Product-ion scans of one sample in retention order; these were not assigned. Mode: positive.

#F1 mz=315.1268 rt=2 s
(105.030 41%), (149.056 100%), (150.061 13%)

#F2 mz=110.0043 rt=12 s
(81.028 8%), (82.008 100%), (86.987 47%), (87.988 11%), (88.019 6%), (98.019 8%), (99.943 6%), (100.019 40%), (102.009 7%), (104.997 53%), (110.003 53%)

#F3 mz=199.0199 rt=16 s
(85.032 6%), (98.979 16%), (110.063 5%), (115.034 7%), (130.009 8%), (152.079 11%), (157.069 13%), (162.072 8%), (163.055 17%), (165.015 7%), (169.058 9%), (180.089 9%), (181.070 100%), (199.020 73%)

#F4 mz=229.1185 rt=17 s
(97.026 7%), (117.071 5%), (130.103 5%), (132.064 29%), (155.044 5%), (156.074 5%), (157.984 5%), (158.997 5%), (169.010 4%), (188.103 7%), (195.041 4%), (205.073 7%), (219.003 6%), (229.118 100%)

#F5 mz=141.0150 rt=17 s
(95.006 100%), (96.074 94%), (107.027 65%), (116.932 47%), (119.038 59%), (123.049 80%), (124.047 69%), (125.030 39%), (135.087 45%), (139.086 53%), (141.016 92%)

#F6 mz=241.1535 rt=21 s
(101.018 3%), (128.106 2%), (129.037 1%), (134.059 1%), (152.078 3%), (153.072 2%), (166.071 2%), (186.965 2%), (188.919 2%), (195.080 3%), (196.080 11%), (199.988 1%), (222.095 2%), (241.154 100%)

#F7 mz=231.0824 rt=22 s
(104.068 5%), (116.085 6%), (143.019 6%), (143.088 6%), (146.077 4%), (149.131 5%), (150.084 4%), (167.009 8%), (184.103 9%), (188.094 7%), (213.094 4%), (223.017 6%), (229.154 27%), (231.083 100%)

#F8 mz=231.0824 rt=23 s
(98.050 10%), (110.055 10%), (132.098 21%), (137.058 14%), (142.083 20%), (170.114 22%), (183.081 15%), (205.036 12%), (210.133 14%), (212.092 10%), (213.121 14%), (217.020 10%), (229.157 50%), (231.084 100%)

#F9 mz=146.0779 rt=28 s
(81.026 4%), (85.006 5%), (86.055 100%), (98.057 5%), (104.063 9%), (118.081 4%), (122.016 6%), (123.008 4%), (127.029 5%), (128.067 10%), (146.077 20%)

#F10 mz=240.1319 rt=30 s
(119.014 20%), (122.070 28%), (122.911 16%), (139.022 23%), (152.028 100%), (164.102 18%), (183.995 28%), (196.086 25%), (201.005 30%), (203.907 18%), (217.001 25%), (222.065 19%), (223.110 73%), (240.130 60%)

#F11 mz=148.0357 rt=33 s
(88.927 10%), (105.028 17%), (112.957 8%), (129.013 8%), (130.022 6%), (148.035 100%)

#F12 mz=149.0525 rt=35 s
(105.029 100%)

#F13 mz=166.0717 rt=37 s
(103.051 7%), (110.030 34%), (120.075 100%), (121.087 5%), (131.049 11%), (135.041 6%), (143.995 5%), (149.054 8%)

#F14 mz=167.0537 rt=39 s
(107.041 1%), (110.029 4%), (120.077 36%), (121.082 3%), (149.058 4%), (167.054 100%)

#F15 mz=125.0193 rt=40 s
(79.011 14%), (80.016 3%), (84.951 3%), (97.023 15%), (125.019 100%)

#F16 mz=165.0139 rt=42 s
(84.952 14%), (105.030 7%), (119.010 7%), (120.077 100%), (122.021 6%), (123.088 6%), (131.043 6%)

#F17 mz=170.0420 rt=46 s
(94.024 10%), (94.905 3%), (95.008 86%), (124.035 100%), (125.040 3%), (125.055 4%), (125.981 3%), (126.962 3%), (152.032 52%), (152.947 3%), (153.039 8%), (155.030 3%), (158.057 3%), (170.043 80%)

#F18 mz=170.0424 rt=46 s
(94.024 7%), (95.007 100%), (124.035 88%), (125.038 5%), (131.999 3%), (141.088 2%), (152.030 52%), (153.030 5%), (170.042 89%)

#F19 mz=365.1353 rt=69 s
(233.069 6%), (243.086 6%), (248.097 7%), (253.045 5%), (303.874 6%), (307.855 10%), (365.139 100%)

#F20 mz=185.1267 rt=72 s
(125.103 29%), (126.088 76%), (143.113 28%), (143.974 6%), (145.927 6%), (146.959 6%), (159.964 6%), (160.979 6%), (163.940 6%), (167.141 4%), (179.949 4%), (185.125 100%)

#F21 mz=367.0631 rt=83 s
(85.024 5%), (191.032 11%), (199.022 5%), (209.029 3%), (234.909 5%), (253.085 4%), (277.945 4%), (288.928 4%), (291.154 3%), (305.026 4%), (310.018 5%), (317.038 5%), (340.026 4%), (365.136 100%)

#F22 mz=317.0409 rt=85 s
(105.029 18%), (149.006 8%), (149.057 100%), (150.060 13%), (153.060 4%), (181.084 5%), (247.898 3%), (270.939 4%), (275.980 4%), (289.051 5%), (289.133 4%), (297.138 3%), (312.072 4%), (315.001 3%)

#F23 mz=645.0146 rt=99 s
(203.054 33%), (214.044 32%), (336.915 35%), (348.844 23%), (467.971 27%), (480.826 27%), (483.978 28%), (544.794 25%), (573.895 28%), (622.029 31%), (623.028 24%), (624.005 36%), (636.669 23%), (645.021 100%)

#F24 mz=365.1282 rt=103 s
(243.078 59%), (245.947 43%), (256.906 61%), (265.148 68%), (281.969 45%), (282.946 48%), (302.925 55%), (344.155 100%), (345.161 48%), (347.066 41%), (360.019 52%)

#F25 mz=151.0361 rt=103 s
(106.033 8%), (132.001 9%), (146.024 5%), (151.035 100%)

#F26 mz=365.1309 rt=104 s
(191.034 61%), (243.091 71%), (288.042 52%), (316.092 74%), (317.098 84%), (345.164 100%), (363.244 71%)

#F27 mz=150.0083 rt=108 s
(105.029 100%), (113.975 43%), (132.097 76%), (146.033 81%)

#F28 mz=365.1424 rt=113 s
(275.995 53%), (303.846 67%), (305.091 90%), (306.060 100%), (342.896 53%)

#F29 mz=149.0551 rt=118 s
(105.030 10%), (132.000 4%), (149.057 100%)

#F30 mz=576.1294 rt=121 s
(180.062 7%), (192.032 11%), (210.040 5%), (218.010 9%), (236.022 13%), (254.032 14%), (327.100 12%), (345.111 6%), (371.091 4%), (397.070 46%), (398.077 7%), (415.081 100%), (416.085 23%), (417.083 5%)

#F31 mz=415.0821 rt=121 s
(118.057 25%), (155.082 10%), (162.055 10%), (318.046 15%), (325.064 52%), (326.073 13%), (327.043 12%), (327.107 10%), (343.071 60%), (357.051 100%), (358.047 37%), (360.077 10%), (397.071 15%), (413.047 24%)

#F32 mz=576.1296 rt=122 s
(174.021 6%), (180.065 5%), (192.031 10%), (218.012 6%), (236.022 14%), (254.033 15%), (327.101 8%), (345.112 6%), (371.090 6%), (397.071 55%), (398.079 8%), (415.082 100%), (416.084 23%), (417.083 6%)

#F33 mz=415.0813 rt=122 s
(118.061 26%), (208.006 14%), (209.980 8%), (254.035 8%), (300.032 26%), (319.046 10%), (325.061 51%), (326.064 26%), (328.051 14%), (343.072 54%), (344.072 10%), (357.054 100%), (358.054 20%), (415.078 25%)

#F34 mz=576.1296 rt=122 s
(180.063 6%), (192.031 3%), (210.043 5%), (218.011 6%), (236.022 9%), (254.034 13%), (327.102 8%), (353.086 3%), (397.071 53%), (398.078 11%), (399.076 3%), (415.082 100%), (416.086 19%), (417.080 4%)

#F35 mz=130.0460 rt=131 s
(84.039 45%), (85.041 5%), (86.118 1%), (130.045 100%)

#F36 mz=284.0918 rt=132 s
(84.035 49%), (91.049 82%), (123.050 85%), (147.074 77%), (183.109 42%), (218.048 44%), (225.069 91%), (259.071 76%), (260.047 59%), (260.070 47%), (270.062 58%), (276.081 45%), (277.089 100%), (284.092 77%)

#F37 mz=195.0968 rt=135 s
(135.014 79%), (149.073 100%), (155.035 75%), (172.956 75%), (177.099 64%), (178.067 86%)

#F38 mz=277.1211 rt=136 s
(84.077 13%), (85.059 18%), (126.086 19%), (130.081 22%), (154.079 29%), (172.093 100%), (173.095 16%), (199.108 24%), (228.058 9%), (240.211 9%), (241.878 8%), (259.110 74%), (260.018 8%), (260.113 31%)

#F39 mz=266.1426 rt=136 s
(84.039 16%), (85.023 25%), (129.063 9%), (130.040 12%), (136.073 8%), (137.057 13%), (172.004 8%), (192.064 6%), (207.065 35%), (208.073 7%), (248.086 15%), (248.921 9%), (259.096 7%), (266.139 100%)

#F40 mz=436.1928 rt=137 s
(85.021 16%), (153.015 18%), (170.094 22%), (187.088 24%), (211.000 15%), (232.989 42%), (260.165 100%), (286.060 16%), (313.070 17%), (400.121 19%), (406.982 20%), (416.221 17%), (418.189 18%), (434.205 38%)

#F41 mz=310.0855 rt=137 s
(85.023 3%), (88.035 2%), (130.046 29%), (131.048 3%), (149.057 4%), (163.002 3%), (166.021 3%), (181.041 100%), (182.046 11%), (183.037 2%), (199.024 3%), (251.093 3%), (281.004 7%), (310.083 10%)

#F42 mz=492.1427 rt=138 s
(122.092 2%), (150.088 3%), (151.102 3%), (175.973 2%), (182.059 11%), (272.115 2%), (313.153 2%), (313.910 2%), (316.115 32%), (317.117 12%), (332.851 2%), (368.978 2%), (415.000 2%), (492.144 100%)

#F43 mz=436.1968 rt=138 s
(166.047 7%), (232.982 13%), (241.101 8%), (255.087 6%), (259.053 9%), (263.084 6%), (280.003 9%), (358.124 8%), (368.934 7%), (370.077 6%), (379.104 6%), (434.087 7%), (434.210 13%), (436.199 100%)

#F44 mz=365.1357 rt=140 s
(149.055 10%), (163.003 6%), (179.072 10%), (187.070 12%), (243.097 8%), (326.263 8%), (326.384 6%), (327.163 6%), (346.151 6%), (362.924 11%), (362.956 8%), (363.042 6%), (363.157 32%), (365.134 100%)

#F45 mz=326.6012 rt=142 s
(129.043 36%), (150.097 38%), (183.106 37%), (222.011 37%), (233.155 34%), (238.014 34%), (240.987 43%), (264.152 34%), (293.035 40%), (298.121 100%), (299.122 48%), (309.087 37%), (313.161 54%), (322.031 37%)

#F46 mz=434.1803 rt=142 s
(157.067 1%), (158.061 1%), (195.116 1%), (199.109 13%), (200.120 1%), (201.117 1%), (258.148 12%), (259.153 1%), (260.181 1%), (265.112 1%), (359.071 1%), (383.943 1%), (413.158 1%), (434.181 100%)

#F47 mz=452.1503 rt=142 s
(136.073 3%), (137.066 2%), (149.083 5%), (152.086 20%), (165.096 3%), (257.147 3%), (285.142 43%), (286.146 7%), (299.158 8%), (300.166 96%), (301.168 12%), (302.145 4%), (331.130 24%), (452.151 100%)

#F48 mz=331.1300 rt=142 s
(139.071 5%), (149.057 57%), (150.087 4%), (151.084 3%), (154.086 9%), (180.041 4%), (182.061 7%), (258.127 3%), (271.052 5%), (278.200 4%), (284.138 4%), (300.163 6%), (315.100 7%), (331.128 100%)

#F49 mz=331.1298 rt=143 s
(120.077 5%), (149.057 100%), (150.100 5%), (151.067 6%), (167.036 5%), (182.057 5%), (272.992 5%), (283.124 8%), (297.139 5%), (299.147 5%), (314.093 24%), (315.101 6%), (316.106 7%), (331.129 78%)

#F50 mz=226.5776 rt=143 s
(120.006 16%), (120.079 7%), (122.027 9%), (123.027 8%), (150.090 14%), (151.080 10%), (152.087 12%), (152.987 16%), (153.992 7%), (155.030 7%), (166.067 100%), (168.100 6%), (181.037 15%), (182.044 20%)

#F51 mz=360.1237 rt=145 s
(154.083 21%), (159.978 7%), (163.074 34%), (165.079 10%), (167.102 13%), (182.080 76%), (183.089 25%), (197.118 10%), (213.118 8%), (230.075 8%), (280.166 100%), (281.149 8%), (358.165 8%), (360.126 71%)

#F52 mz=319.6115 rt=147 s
(84.039 11%), (130.047 21%), (145.060 20%), (149.079 13%), (152.087 40%), (165.093 11%), (199.068 14%), (210.011 24%), (243.037 9%), (257.077 8%), (285.143 100%), (299.159 18%), (300.165 82%), (301.168 27%)

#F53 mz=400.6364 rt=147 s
(136.073 9%), (147.116 8%), (151.058 8%), (152.089 18%), (177.035 9%), (223.089 9%), (227.080 22%), (228.068 100%), (285.141 25%), (300.173 23%), (332.747 10%), (337.983 10%), (338.109 10%), (383.162 9%)

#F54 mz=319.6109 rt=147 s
(84.039 15%), (130.045 26%), (145.057 23%), (149.081 12%), (152.087 57%), (153.089 12%), (210.013 51%), (245.056 18%), (274.099 12%), (282.155 12%), (285.141 55%), (299.156 15%), (300.165 100%), (301.169 15%)

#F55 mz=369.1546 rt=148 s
(134.101 8%), (183.029 7%), (187.023 10%), (193.121 24%), (195.015 12%), (199.042 9%), (211.127 10%), (216.993 7%), (277.102 7%), (286.984 7%), (288.031 7%), (298.987 8%), (367.137 8%), (369.152 100%)

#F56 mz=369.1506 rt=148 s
(130.063 17%), (142.040 9%), (176.069 100%), (177.053 15%), (193.118 18%), (195.018 10%), (195.037 8%), (199.035 7%), (244.038 7%), (262.996 8%), (282.143 8%), (349.001 8%), (366.925 8%), (369.151 49%)

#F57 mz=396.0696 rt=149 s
(135.052 5%), (150.088 9%), (151.095 5%), (182.061 40%), (221.074 4%), (223.130 4%), (267.001 3%), (283.134 10%), (313.095 4%), (316.110 57%), (317.116 6%), (337.105 22%), (348.238 4%), (396.072 100%)

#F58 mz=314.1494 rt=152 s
(122.024 3%), (147.054 4%), (148.989 3%), (149.018 4%), (149.056 100%), (150.060 11%), (194.996 4%), (198.940 4%), (234.020 3%), (253.045 4%), (254.152 3%), (286.922 5%), (306.091 4%), (314.145 10%)

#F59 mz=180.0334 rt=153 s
(105.031 6%), (106.068 8%), (122.053 12%), (122.067 13%), (137.116 6%), (148.987 10%), (150.054 23%), (151.052 5%), (155.027 6%), (163.055 15%), (165.005 37%), (168.068 10%), (170.047 7%), (180.032 100%)

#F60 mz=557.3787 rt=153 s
(244.170 7%), (258.199 6%), (259.187 6%), (261.203 100%), (262.205 24%), (289.079 6%), (344.109 9%), (347.224 11%), (372.930 6%), (385.149 7%), (403.986 7%), (439.108 8%), (462.970 11%), (555.116 11%)

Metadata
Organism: Homo sapiens
Mass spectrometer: maXis
Run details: clinical group: healthy; material: urine
Study: DrugMetabolism
Keywords: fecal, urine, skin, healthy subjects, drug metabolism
